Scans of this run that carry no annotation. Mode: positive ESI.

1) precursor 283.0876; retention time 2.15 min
70.0653 11%
93.0502 4%
111.0686 3%
119.0378 9%
120.0397 4%
120.0793 11%
129.1145 4%
136.0622 100%
137.0641 10%
156.0777 6%
158.0922 6%
159.0994 4%
162.1042 4%
165.0821 4%
199.9554 4%
211.0879 4%
222.9874 3%
223.0838 8%
234.0986 4%
236.0565 3%
239.0807 5%
243.0540 8%

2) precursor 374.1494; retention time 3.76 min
84.0431 4%
88.0219 5%
137.0790 6%
140.0717 7%
150.0651 4%
153.0555 6%
157.0803 5%
164.0903 7%
167.1167 4%
168.0714 5%
170.0610 7%
178.1198 4%
181.0751 5%
182.0858 8%
188.0729 4%
209.0702 100%
210.0759 50%
211.0861 50%
212.0902 19%
256.9634 4%
300.0768 4%
372.1286 16%

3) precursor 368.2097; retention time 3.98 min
70.0664 7%
139.1116 9%
170.0793 7%
182.0849 18%
197.0728 8%
209.0743 15%
210.0791 100%
211.0842 39%
212.0969 10%
236.0944 25%
238.1105 8%
251.1163 11%
261.1055 7%
282.0995 30%
297.1253 27%
335.1757 16%
336.1740 7%
350.1089 8%
350.2001 29%
351.2057 11%
353.1889 40%
368.2100 93%

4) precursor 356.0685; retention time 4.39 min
98.9754 11%
108.0739 4%
144.1381 8%
179.0606 10%
181.0766 10%
207.0546 100%
208.0606 13%
210.0811 6%
219.0214 38%
220.0279 12%
225.0646 9%
226.0734 4%
237.0344 28%
238.0343 4%
244.0388 20%
253.0464 15%
255.0442 18%
255.0903 6%
256.9665 9%
263.0116 9%
272.9395 4%
274.9792 4%

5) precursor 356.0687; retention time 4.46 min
179.0601 21%
180.0631 3%
181.0778 8%
182.0811 3%
207.0549 100%
208.0578 8%
210.0808 3%
211.0875 3%
219.0226 54%
220.0258 8%
225.0658 14%
226.0705 3%
237.0343 34%
238.0353 5%
244.0400 24%
253.0458 27%
255.0418 4%
256.9653 3%
262.0491 5%
263.0130 9%
264.0184 3%
281.0228 5%

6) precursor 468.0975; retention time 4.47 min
207.0547 14%
219.0229 8%
225.0654 11%
237.0336 5%
244.0391 11%
247.0473 100%
253.0450 15%
263.0117 3%

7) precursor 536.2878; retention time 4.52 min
69.0737 3%
115.9559 3%
116.0732 3%
135.0920 3%
197.0725 3%
210.0788 31%
211.0844 6%
212.0938 9%
236.0940 32%
237.0936 5%
282.0755 3%
289.1809 3%
351.2057 3%
352.1157 3%
365.1985 3%
379.1998 6%
380.2061 4%
444.1185 3%
491.2541 4%
502.2581 3%
521.2634 11%
536.2896 100%

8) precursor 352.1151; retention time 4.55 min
71.0702 10%
145.1212 10%
181.0781 11%
182.0840 7%
210.0793 34%
211.0836 9%
232.1716 19%
233.0469 8%
236.0938 15%
241.0404 8%
251.1186 11%
253.1086 7%
260.0887 6%
269.0313 9%
279.1167 9%
280.1122 9%
281.1164 9%
327.1983 8%
334.1064 32%
336.1322 7%
350.2023 24%
352.1163 100%

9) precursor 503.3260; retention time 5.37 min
210.0788 2%
242.1533 9%
244.1686 100%
245.1720 15%
246.1748 2%
260.1633 81%
261.1675 16%

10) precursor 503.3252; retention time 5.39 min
242.1530 7%
244.1688 100%
245.1729 15%
260.1636 75%
261.1672 15%

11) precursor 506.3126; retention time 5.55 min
136.0638 3%
151.1178 4%
182.0865 3%
197.0736 5%
210.0790 53%
211.0857 9%
212.0955 20%
225.0658 8%
236.0959 15%
244.1723 4%
250.1095 11%
251.1182 4%
260.1688 4%
277.2166 7%
295.2262 10%
421.2101 6%
449.2452 11%
491.2892 12%
492.2985 4%
504.2268 4%
504.2993 6%
506.3150 100%

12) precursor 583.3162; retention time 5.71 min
268.0966 22%
269.1014 3%
270.1848 100%
271.1885 18%
314.1401 3%
336.1207 2%

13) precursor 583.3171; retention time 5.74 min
98.9841 7%
137.0901 6%
137.1434 9%
207.0569 6%
260.1658 31%
268.0981 26%
269.1208 6%
270.1870 100%
270.3118 6%
271.1870 19%
274.1770 8%
278.1466 7%
313.0565 7%
336.1208 6%
343.1885 7%
384.1282 6%
386.6625 6%
516.1856 6%
519.2341 6%
527.1636 6%
549.0374 6%
566.2239 16%

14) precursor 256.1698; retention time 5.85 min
130.0630 5%
132.9580 4%
142.9529 4%
146.0609 21%
158.0618 6%
159.0676 96%
160.0754 6%
168.0816 7%
172.0757 35%
173.0832 12%
174.0543 8%
175.0629 40%
184.0759 46%
185.0830 37%
186.0543 100%
186.0893 15%
188.0707 17%
198.0898 5%
200.0709 8%
201.0764 4%
202.0880 9%
256.1702 71%

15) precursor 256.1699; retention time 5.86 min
130.0653 5%
142.9537 2%
146.0609 10%
158.0585 2%
159.0675 100%
160.0741 7%
168.0815 5%
172.0753 50%
173.0824 8%
174.0545 8%
175.0625 29%
176.0701 3%
184.0754 57%
185.0824 33%
186.0550 73%
186.0899 16%
187.0577 3%
188.0705 9%
198.0915 4%
200.0722 7%
201.0782 4%
256.1691 71%

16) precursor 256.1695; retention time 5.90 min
145.0519 3%
146.0598 6%
158.0609 3%
159.0679 100%
160.0737 8%
168.0819 8%
172.0751 28%
173.0828 8%
174.0555 4%
175.0622 18%
184.0754 45%
185.0831 35%
186.0547 40%
186.0896 9%
188.0704 6%
198.0908 6%
200.0719 2%
202.0841 3%
256.1692 78%

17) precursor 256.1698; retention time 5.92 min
130.0649 4%
146.0595 12%
147.0676 3%
158.0587 3%
159.0682 100%
160.0749 7%
168.0805 7%
172.0756 41%
173.0828 9%
174.0561 8%
175.0625 21%
184.0759 52%
185.0827 35%
186.0555 51%
186.0904 9%
188.0710 5%
198.0920 7%
200.0725 4%
201.0795 2%
202.0873 5%
256.1699 83%

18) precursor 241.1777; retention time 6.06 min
91.0566 5%
98.9755 100%
99.9766 4%
116.9858 13%
128.9675 4%
131.0677 4%
148.0893 5%
156.8989 6%
158.0115 5%
158.9967 28%
159.0737 4%
168.0793 4%
169.0951 4%
172.0708 4%
185.0847 4%
196.0586 7%
221.0707 5%

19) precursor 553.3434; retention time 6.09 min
184.0714 2%
210.0801 2%
268.1695 100%
269.1734 20%
270.1854 20%
271.1873 3%
284.1689 2%
286.1797 99%
287.1841 18%
290.1520 5%

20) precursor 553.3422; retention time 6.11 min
184.0745 2%
211.0867 2%
268.1695 89%
269.1743 23%
270.1857 30%
271.1911 7%
284.1649 4%
285.1718 2%
286.1802 100%
287.1847 15%
288.1820 2%
290.1562 2%

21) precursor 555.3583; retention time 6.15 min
81.0338 3%
152.0233 3%
198.0230 4%
210.0797 4%
211.0860 3%
246.0408 3%
260.1629 3%
268.1696 83%
269.1745 24%
270.1855 65%
271.1892 9%
285.1752 3%
286.1813 100%
287.1839 28%
288.1817 3%
290.1545 8%
296.2001 3%
335.2206 3%
399.2762 3%
513.1747 3%
522.2663 3%
527.3046 3%

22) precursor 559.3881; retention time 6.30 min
270.1847 36%
271.1883 7%
272.2004 98%
273.2038 18%
288.1951 100%
289.1988 20%
290.2028 2%

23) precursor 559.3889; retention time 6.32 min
270.1852 38%
271.1881 9%
272.2011 100%
273.2043 18%
288.1959 98%
289.1991 18%
292.1682 2%

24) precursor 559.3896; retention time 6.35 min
270.1855 46%
271.1888 9%
272.2008 100%
273.2047 29%
288.1961 95%
289.1996 19%
290.2025 3%
292.1666 19%
293.1709 3%
294.1832 7%

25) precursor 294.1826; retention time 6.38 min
81.0705 7%
107.0569 4%
126.0676 4%
156.0788 4%
158.0607 5%
159.0673 100%
160.0740 7%
172.0772 15%
173.0835 4%
183.0683 7%
184.0754 22%
185.0816 24%
186.0904 14%
197.0876 6%
198.0919 14%
199.0979 8%
211.0961 4%
212.1136 4%
225.1103 4%
226.1223 4%
268.1751 6%
294.1859 11%

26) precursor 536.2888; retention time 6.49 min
182.0845 4%
184.0742 13%
210.0794 21%
211.0857 13%
212.0966 4%
236.0939 25%
237.0996 5%
239.1236 5%
244.1689 5%
252.0838 4%
379.1988 5%
380.2096 5%
381.2125 3%
391.2594 4%
407.1952 8%
446.1484 4%
490.1406 24%
491.1443 4%
506.3242 4%
521.2651 13%
522.2729 6%
536.2891 100%

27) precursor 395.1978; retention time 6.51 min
93.0683 5%
121.0303 6%
122.0573 7%
149.0235 96%
149.0732 9%
150.0286 10%
175.0871 7%
176.0961 8%
184.0752 8%
190.1141 11%
218.1410 9%
234.0501 7%
247.1818 100%
248.1819 19%
261.0236 8%
313.2065 8%
317.1437 6%
323.1008 29%
325.1062 11%
336.1578 6%
378.2740 6%
395.1965 69%

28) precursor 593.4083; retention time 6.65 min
184.0740 3%
185.0831 5%
296.2004 100%
297.2039 22%
298.2159 73%
299.2196 12%

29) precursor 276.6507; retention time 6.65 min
91.0564 3%
93.0760 5%
98.9748 3%
131.0709 3%
132.0424 5%
135.9716 3%
145.0968 3%
146.0644 6%
147.0714 6%
149.1314 3%
161.1335 3%
175.0632 100%
176.0645 7%
177.0876 4%
188.0719 6%
189.0734 5%
202.0869 10%
204.0907 4%
214.0923 3%
235.1683 4%
244.1301 4%
262.1747 3%

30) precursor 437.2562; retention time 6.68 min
105.0003 25%
129.0543 100%
140.0678 9%
146.0576 4%
168.0751 3%
179.0374 10%
184.0717 5%
210.0756 8%
221.0680 4%
232.9602 4%
236.0876 4%
243.0318 4%
289.0082 10%
290.0107 6%
301.0062 6%
316.0574 3%
333.9871 8%
337.2090 5%
345.2123 4%
357.2629 4%
395.1394 3%
437.2595 4%

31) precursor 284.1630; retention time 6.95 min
132.0462 5%
146.0593 35%
147.0644 8%
172.0728 7%
174.0534 41%
175.0618 61%
176.0682 11%
184.0733 4%
186.0546 100%
187.0602 7%
188.0701 26%
189.0752 4%
198.0904 6%
199.0625 14%
200.0703 15%
201.0779 11%
202.0847 9%
212.0673 6%
213.0776 7%
226.0895 7%
227.0916 6%
284.1646 27%

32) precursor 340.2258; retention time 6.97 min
158.0594 13%
159.0670 47%
160.0745 12%
162.0545 6%
163.0736 6%
172.0745 44%
173.0813 8%
174.0545 6%
175.0612 20%
176.0677 4%
183.0671 4%
184.0748 15%
185.0828 8%
186.0887 7%
188.0703 4%
196.0760 4%
198.0900 10%
212.1050 4%
214.0865 4%
216.1004 7%
322.2174 4%
340.2257 100%

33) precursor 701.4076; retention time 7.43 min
129.0558 1%
169.0478 1%
184.0735 14%
211.1318 3%
212.1356 1%
239.1618 1%
315.1064 17%
316.1096 2%
317.1100 1%
333.1183 3%
357.1916 1%
385.2193 1%
409.2927 26%
410.2959 6%
411.3028 1%
503.2478 6%
504.2527 2%
531.2780 5%
532.2852 1%
555.3524 10%
556.3540 3%
701.4086 100%

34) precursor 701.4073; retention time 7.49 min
169.0471 2%
184.0728 13%
185.0770 1%
211.1306 6%
212.1340 1%
315.1046 22%
316.1088 3%
317.1146 1%
333.1149 2%
334.1191 1%
357.1895 2%
358.1929 1%
409.2921 26%
410.2961 6%
411.2995 1%
503.2446 10%
504.2480 3%
531.2792 1%
555.3499 12%
556.3539 3%
557.3587 1%
701.4065 100%

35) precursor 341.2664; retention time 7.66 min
95.0854 3%
136.0397 3%
169.0870 3%
173.0796 3%
175.0640 8%
176.0707 4%
185.0117 3%
188.0738 4%
210.0790 4%
210.1216 3%
211.0788 3%
239.2549 3%
240.2321 4%
241.2314 3%
251.0261 3%
256.1352 3%
263.1288 3%
282.0749 3%
282.1436 3%
282.2774 6%
294.2206 3%
341.2649 100%

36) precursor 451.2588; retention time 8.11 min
147.0563 3%
149.0227 56%
150.0266 4%
161.0725 3%
189.0973 3%
191.1168 51%
192.1218 3%
192.1771 5%
210.0797 5%
219.1862 4%
234.0545 9%
246.1725 3%
252.1633 3%
279.1071 4%
303.1471 3%
303.2430 98%
304.2476 22%
305.1337 3%
321.1195 3%
339.1283 3%
415.2429 4%
451.2578 100%

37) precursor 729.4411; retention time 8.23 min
153.1251 1%
169.0520 1%
184.0731 19%
211.1254 1%
239.1605 2%
315.1053 18%
316.1109 4%
333.1151 3%
361.2807 2%
363.1785 2%
385.2197 2%
437.3247 27%
438.3276 6%
439.3350 2%
503.2516 1%
531.2787 9%
532.2820 4%
583.3856 9%
584.3878 4%
590.5223 1%
591.5173 1%
729.4402 100%

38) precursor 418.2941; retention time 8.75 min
64.9832 7%
79.0564 6%
121.0888 5%
123.0787 6%
123.1173 6%
136.0288 6%
171.0623 7%
210.0797 9%
211.0285 5%
211.0914 6%
225.1248 6%
231.0904 6%
274.2565 5%
289.0121 7%
291.2337 5%
299.0475 5%
306.1660 15%
307.0191 5%
309.1367 8%
374.3064 5%
416.2832 7%
418.2922 100%

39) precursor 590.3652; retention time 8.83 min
62.0620 5%
145.1060 5%
174.0897 6%
190.1587 5%
211.0827 8%
234.1467 5%
260.1664 7%
262.1451 14%
263.1475 7%
280.1558 7%
280.9945 6%
306.2823 5%
308.2928 6%
309.3270 6%
310.3065 7%
474.2802 8%
529.8826 6%
530.3451 25%
531.3486 14%
588.3561 7%
588.4265 11%
590.3673 100%

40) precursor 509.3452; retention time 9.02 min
166.0879 6%
184.0723 7%
205.1785 6%
210.0780 4%
211.0880 8%
260.1651 15%
261.1649 5%
313.2822 4%
313.3022 6%
339.2185 5%
353.2341 9%
367.2424 7%
381.2655 6%
405.1649 5%
429.3188 4%
451.3111 4%
467.2121 5%
489.3036 6%
492.3249 5%
507.3319 4%
507.3708 6%
509.3445 100%

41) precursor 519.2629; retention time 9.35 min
97.0637 2%
147.1194 3%
153.1257 3%
157.0825 3%
171.1361 4%
179.1446 2%
242.1538 3%
260.1673 11%
363.1731 4%
364.1758 5%
381.2618 5%
386.1701 11%
387.1765 2%
389.1970 4%
401.2338 4%
420.2437 3%
479.2700 14%
501.3174 3%
503.2885 3%
517.3621 13%
517.4268 5%
519.2601 100%

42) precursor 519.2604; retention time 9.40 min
102.1288 2%
107.0877 3%
123.1239 2%
159.0656 4%
171.1380 2%
181.1559 2%
197.0737 3%
207.1024 3%
239.1240 2%
251.0519 3%
251.1358 2%
260.1649 9%
261.1740 2%
270.1258 2%
351.2014 4%
376.3275 2%
381.3028 2%
411.3385 2%
420.2372 2%
517.3702 14%
517.4225 3%
519.2601 100%

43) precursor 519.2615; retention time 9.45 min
118.1290 2%
125.0219 1%
153.0522 1%
155.0724 1%
162.1463 2%
163.1482 1%
190.1196 1%
210.1191 1%
211.0867 1%
235.1357 2%
259.2796 1%
260.1658 8%
261.1690 3%
265.0945 1%
283.1526 1%
298.3503 3%
299.3356 2%
381.2613 1%
382.2545 1%
398.0602 1%
517.3593 10%
519.2610 100%

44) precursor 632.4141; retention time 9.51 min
124.0501 4%
211.0967 6%
244.1302 4%
248.1316 3%
262.1452 3%
266.1413 6%
280.1656 4%
293.1724 6%
294.1806 5%
308.1485 6%
433.2619 3%
460.2682 8%
461.2683 3%
516.3300 5%
520.2874 6%
521.2958 3%
552.3577 3%
572.3935 15%
573.3942 4%
574.4069 3%
630.3956 13%
632.4143 100%

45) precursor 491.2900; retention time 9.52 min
133.0286 4%
149.0241 9%
210.0542 5%
211.0884 4%
245.1669 9%
249.0693 5%
254.0466 6%
263.0450 12%
304.1216 6%
335.1772 4%
347.1762 100%
348.1794 24%
349.1876 5%
361.1557 32%
362.1580 6%
363.1725 11%
375.1685 20%
376.1733 5%
379.1656 18%
393.1841 4%
473.2806 4%
491.2902 4%

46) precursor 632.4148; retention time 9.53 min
211.0961 5%
234.1529 5%
262.1473 4%
264.2732 3%
290.1419 8%
293.1726 3%
305.1725 3%
307.1831 3%
308.1523 8%
309.1601 3%
323.1881 3%
351.2100 4%
460.2688 11%
516.3329 3%
520.2914 4%
549.3412 3%
572.3905 11%
573.3895 6%
574.3918 2%
577.3529 3%
630.4045 8%
632.4136 100%

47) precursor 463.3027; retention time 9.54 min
128.0607 2%
132.9886 2%
141.0581 5%
149.8648 2%
157.0477 4%
195.1430 2%
202.0965 2%
210.0782 4%
236.0847 2%
238.0730 2%
263.1245 2%
279.1116 2%
295.1210 2%
351.1813 12%
352.1857 5%
353.1925 3%
369.2822 3%
391.2346 3%
391.3237 2%
407.2403 3%
423.3230 5%
463.3026 100%

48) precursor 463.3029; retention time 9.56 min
109.1013 5%
117.0586 7%
123.0438 7%
141.0540 27%
166.0951 5%
180.1051 4%
211.0789 5%
238.0854 5%
238.9898 6%
264.1266 6%
280.1276 5%
305.2507 6%
351.1800 19%
353.1936 16%
378.0741 5%
419.2412 5%
421.2485 5%
423.3218 7%
461.3196 5%
461.3611 5%
461.3986 5%
463.3033 100%

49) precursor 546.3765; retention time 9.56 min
165.0562 13%
183.0662 11%
219.1705 3%
222.1090 3%
270.1850 3%
288.1960 12%
289.1944 3%
289.3531 4%
317.1628 3%
335.2219 5%
377.1857 3%
379.2479 9%
407.2830 3%
433.2427 4%
434.2555 10%
435.2525 3%
437.2121 5%
486.3690 3%
489.3217 3%
490.3137 6%
544.3663 10%
546.3768 100%

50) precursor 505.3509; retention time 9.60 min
89.0143 6%
149.0967 6%
163.0394 6%
211.0903 6%
212.0938 7%
226.1224 100%
227.1298 11%
240.0910 6%
243.1182 8%
268.1765 6%
279.0837 12%
315.1857 6%
365.2335 6%
376.1695 6%
393.2264 22%
394.2158 6%
446.3347 6%
459.3177 6%
491.4205 7%
503.3423 80%
503.3994 13%
505.3484 62%

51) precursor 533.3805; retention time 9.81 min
84.0904 2%
195.1021 4%
251.0473 2%
251.1219 2%
270.1322 2%
307.1122 3%
308.1123 3%
339.2865 2%
340.2919 1%
361.1940 2%
363.1727 7%
364.1754 2%
377.1854 4%
403.2254 1%
419.2341 4%
433.2481 1%
474.3538 6%
475.2971 2%
495.2968 5%
496.3061 2%
531.3742 18%
533.3801 100%

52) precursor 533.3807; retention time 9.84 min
142.9369 6%
148.1180 7%
211.0895 6%
251.0464 14%
270.1852 6%
307.1087 14%
315.1564 6%
353.2255 6%
361.1970 8%
363.1724 24%
364.1757 8%
365.1872 7%
417.2525 8%
418.2588 7%
419.2299 10%
420.2207 7%
474.2474 6%
474.3590 12%
475.3044 10%
495.2974 100%
531.3745 64%
533.3783 90%

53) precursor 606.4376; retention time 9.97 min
149.0988 12%
190.1247 12%
217.1214 18%
235.1329 40%
258.1492 53%
259.1497 11%
276.1592 97%
277.1610 11%
304.1546 14%
322.1643 45%
323.1681 13%
336.1786 34%
337.1880 15%
364.1760 19%
382.1848 10%
434.2908 52%
435.2940 14%
494.3068 10%
525.8919 16%
526.8953 10%
543.9067 10%
606.4342 100%

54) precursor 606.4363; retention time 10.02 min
122.0974 6%
210.0790 6%
211.0861 6%
217.1231 13%
235.1340 20%
258.1488 35%
276.1601 31%
277.1594 11%
322.1668 25%
323.1741 9%
336.1822 19%
364.1806 7%
382.1846 6%
434.2906 34%
435.2920 7%
494.3099 22%
525.8981 22%
526.8948 12%
527.9033 13%
604.4052 7%
604.4884 6%
606.4343 100%

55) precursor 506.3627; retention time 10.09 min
85.1026 4%
109.0994 3%
112.0527 4%
157.1216 2%
184.0762 4%
197.0838 13%
198.0888 4%
199.0959 2%
211.0984 6%
226.1219 100%
227.1262 8%
246.1478 5%
247.2443 2%
262.1490 2%
264.1236 2%
297.2808 3%
446.3324 5%
470.3384 6%
488.3560 11%
489.3553 10%
504.3578 3%
506.3610 15%

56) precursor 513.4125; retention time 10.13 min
162.0562 1%
172.0644 1%
186.0551 1%
211.0841 1%
230.1161 1%
236.0975 2%
246.1440 1%
251.0498 2%
258.1489 21%
259.1524 3%
260.1721 1%
261.1728 1%
274.1406 1%
276.1570 6%
277.1656 1%
307.1081 1%
308.1203 1%
363.1745 4%
419.2325 1%
511.3502 1%
511.3969 15%
513.4121 100%

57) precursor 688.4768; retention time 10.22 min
234.1479 2%
244.1322 2%
251.0894 10%
262.1445 3%
269.1034 2%
290.1407 4%
308.1492 11%
309.1564 2%
325.1645 2%
516.3319 6%
517.3307 2%
572.3911 3%
574.3397 1%
576.3552 6%
577.3569 1%
628.4568 9%
629.4608 5%
630.4567 2%
631.4210 4%
632.4500 2%
686.4638 12%
688.4763 100%

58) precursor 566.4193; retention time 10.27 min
90.0465 4%
159.0680 4%
260.1638 46%
261.1696 4%
276.1591 5%
281.2943 10%
282.2775 25%
283.2805 7%
284.1627 17%
286.1798 100%
287.1819 26%
288.1945 21%
289.1991 11%
299.3083 8%
304.1907 22%
309.3275 11%
310.3101 36%
311.3110 13%
314.2108 5%
327.3355 9%
564.4366 5%
566.4205 8%

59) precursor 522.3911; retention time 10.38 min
183.0666 6%
184.0743 5%
197.0821 3%
240.1373 100%
241.1414 19%
258.1477 16%
259.1524 6%
260.1627 20%
261.1680 3%
520.3707 2%

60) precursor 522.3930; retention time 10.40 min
183.0677 9%
184.0743 3%
240.1377 100%
241.1413 27%
242.1523 8%
243.1565 3%
258.1476 18%
260.1640 66%
261.1660 11%
268.1685 2%
520.3718 4%

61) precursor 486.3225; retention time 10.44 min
120.0798 47%
121.0880 12%
122.0943 12%
135.0902 4%
146.0351 39%
148.0508 16%
164.0475 18%
244.1453 11%
246.1627 5%
249.1110 4%
250.1007 6%
250.1196 10%
254.1171 4%
255.1247 17%
256.1276 5%
262.1597 7%
266.1192 4%
267.1240 99%
268.1279 23%
365.2377 14%
367.2503 9%
486.3235 100%

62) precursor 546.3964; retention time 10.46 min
211.0878 2%
260.1649 100%
261.1686 22%
262.1753 3%
268.1693 9%
269.1743 2%
270.1827 3%
284.1651 16%
285.1691 3%
286.1779 3%
544.3996 2%

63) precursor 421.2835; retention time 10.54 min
126.1006 4%
223.0914 7%
224.0717 5%
235.0850 5%
238.0805 6%
239.0818 6%
249.0792 5%
251.0806 100%
252.0837 20%
253.0900 5%
264.0857 8%
265.0957 6%
291.1495 6%
306.1334 4%
308.1566 8%
309.1581 27%
310.1594 6%
321.1617 54%
322.1629 17%
350.1995 20%
363.2014 5%
421.2831 27%

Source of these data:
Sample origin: Pseudomonas aeruginosa
Mass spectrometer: impact
Preparation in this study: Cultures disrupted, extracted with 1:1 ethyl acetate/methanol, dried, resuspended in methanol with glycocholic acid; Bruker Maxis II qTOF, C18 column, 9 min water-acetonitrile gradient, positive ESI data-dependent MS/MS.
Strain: PAO1
Setting: static 24-well plate, 37 C
Time: 72 h
Porcine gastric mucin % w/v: 0.5
Medium: Winstanley artificial sputum medium
Project: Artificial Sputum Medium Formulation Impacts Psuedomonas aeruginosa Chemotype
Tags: artificial sputum medium, ASM, Biofilm
Repository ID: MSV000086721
